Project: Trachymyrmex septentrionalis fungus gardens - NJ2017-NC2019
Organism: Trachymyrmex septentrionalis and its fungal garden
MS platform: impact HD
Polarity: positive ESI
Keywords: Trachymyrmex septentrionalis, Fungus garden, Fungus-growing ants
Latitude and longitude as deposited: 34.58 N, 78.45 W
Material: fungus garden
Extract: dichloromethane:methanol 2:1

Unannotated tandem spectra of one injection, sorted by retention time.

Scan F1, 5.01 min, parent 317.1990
91.0182[18.6]
95.0523[9.2]
105.0365[17.0]
107.0174[11.9]
107.0525[17.2]
109.0684[20.3]
121.0698[12.0]
131.0561[9.9]
133.0378[15.5]
133.0714[32.8]
139.0829[8.7]
145.0741[14.5]
147.0541[27.6]
147.0900[18.8]
149.0697[100.0]
150.0728[17.1]
151.0878[11.5]
159.0908[15.4]
163.0867[10.4]
171.0574[11.8]
173.0719[22.0]
173.1067[16.1]
175.0882[12.2]
187.0900[43.5]
189.1057[16.0]
197.1105[16.1]
199.0897[10.6]
201.1077[10.0]
213.1064[18.8]
227.1232[12.8]
243.1925[17.7]
253.1780[22.1]
269.1756[15.0]
270.1785[10.8]
271.1904[30.0]
317.1979[23.8]

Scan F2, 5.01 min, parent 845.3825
184.0504[9.4]
195.0777[1.2]
301.2039[1.0]
323.1867[1.0]
335.2468[4.4]
336.2553[1.0]
341.1987[2.2]
342.2013[1.7]
347.2094[1.6]
351.1660[1.1]
353.2551[1.6]
355.1804[1.5]
356.1836[1.0]
357.1943[1.9]
393.2577[2.2]
395.2658[1.0]
445.1636[1.3]
509.3210[1.6]
511.3325[1.5]
513.3267[1.3]
518.3186[1.5]
525.3209[1.2]
527.2905[1.1]
527.3297[2.0]
529.3489[1.2]
545.2220[1.6]
641.3149[1.9]
645.2719[7.2]
646.2738[2.6]
745.3283[28.5]
746.3339[10.1]
747.3304[2.3]
826.5328[1.1]
843.4068[1.0]
843.5110[1.1]
845.3825[100.0]

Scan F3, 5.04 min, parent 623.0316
289.9291[5.7]
290.9138[4.1]
331.9431[9.9]
351.9506[6.3]
353.9469[4.1]
373.9565[4.2]
393.9633[18.1]
413.9692[12.3]
415.9658[10.4]
455.9825[15.6]
457.9808[4.4]
475.9889[18.4]
477.9850[31.8]
478.9807[3.7]
540.0042[83.8]
541.0080[10.2]
558.0151[28.1]
623.0320[100.0]

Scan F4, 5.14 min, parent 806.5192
184.0509[1.6]
207.0790[0.6]
247.1166[0.7]
271.1915[0.7]
317.1970[1.1]
335.2081[1.0]
349.2274[1.7]
471.3449[1.1]
479.2699[0.7]
483.3103[0.7]
778.5159[0.6]
806.5191[100.0]

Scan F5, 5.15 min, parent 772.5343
184.0500[0.9]
243.1945[1.3]
271.1909[1.7]
272.1965[0.6]
299.1885[0.9]
317.1971[1.2]
357.1903[0.6]
437.1854[0.8]
479.2720[0.8]
744.5456[0.9]
772.5351[100.0]

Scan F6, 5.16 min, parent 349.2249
81.0304[4.4]
133.0700[4.5]
185.1080[4.4]
195.0766[17.9]
234.0943[5.8]
302.1598[4.9]
349.2238[100.0]

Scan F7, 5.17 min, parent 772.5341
184.0516[1.3]
243.1937[3.1]
253.1802[0.6]
271.1902[4.9]
272.1956[0.9]
299.1875[3.0]
300.1929[0.6]
317.1990[1.4]
437.1832[0.5]
479.3030[0.7]
744.5358[0.6]
745.5403[0.7]
772.5345[100.0]

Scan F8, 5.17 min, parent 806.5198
121.0711[1.6]
147.0904[1.4]
175.1241[1.2]
184.0500[6.4]
207.0773[1.3]
243.1933[1.4]
271.1909[2.4]
317.1977[7.4]
333.1869[1.2]
335.2084[13.1]
336.2121[2.2]
337.2262[1.8]
345.1963[1.9]
349.2253[7.3]
351.2324[1.6]
357.1924[1.7]
359.1848[1.2]
393.2498[1.5]
437.1952[1.4]
467.3202[1.8]
471.3464[3.0]
472.3434[1.4]
473.2770[1.2]
479.2695[1.6]
480.2845[1.3]
481.2897[2.7]
483.3069[1.4]
496.3424[1.3]
511.3334[2.5]
513.2813[1.5]
513.3243[1.9]
579.3956[1.4]
778.5133[1.3]
803.4476[2.4]
804.4869[2.5]
806.5199[100.0]

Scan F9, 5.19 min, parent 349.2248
109.0691[3.8]
119.0550[4.2]
163.0916[3.1]
195.0775[13.0]
347.2456[2.7]
349.2239[100.0]

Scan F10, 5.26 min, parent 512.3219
89.0240[3.5]
95.0533[0.8]
123.0858[0.9]
133.0577[3.7]
140.0425[0.8]
144.0541[1.1]
146.0715[0.6]
147.0885[0.6]
149.1045[0.8]
166.0661[2.0]
177.0910[1.3]
184.0513[3.3]
188.0835[0.9]
221.1203[1.1]
255.2178[1.2]
265.1511[0.6]
312.2750[2.3]
313.2798[0.8]
317.1971[0.7]
359.1722[0.7]
371.2047[0.6]
403.1958[0.7]
441.0910[0.7]
469.2876[0.8]
473.3091[0.8]
509.3199[5.5]
510.3507[4.3]
512.3206[100.0]

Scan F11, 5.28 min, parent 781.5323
184.0511[0.8]
317.1967[0.8]
321.2287[2.1]
481.2875[2.4]
482.2942[0.8]
483.3050[2.0]
484.3045[0.6]
781.5317[100.0]

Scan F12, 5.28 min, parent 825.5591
133.0575[1.0]
177.0883[0.6]
184.0507[3.2]
245.1204[0.8]
313.2628[0.7]
321.2257[0.5]
349.2255[1.7]
483.3041[0.7]
497.2840[1.7]
498.2884[0.7]
823.5612[0.6]
825.5593[100.0]
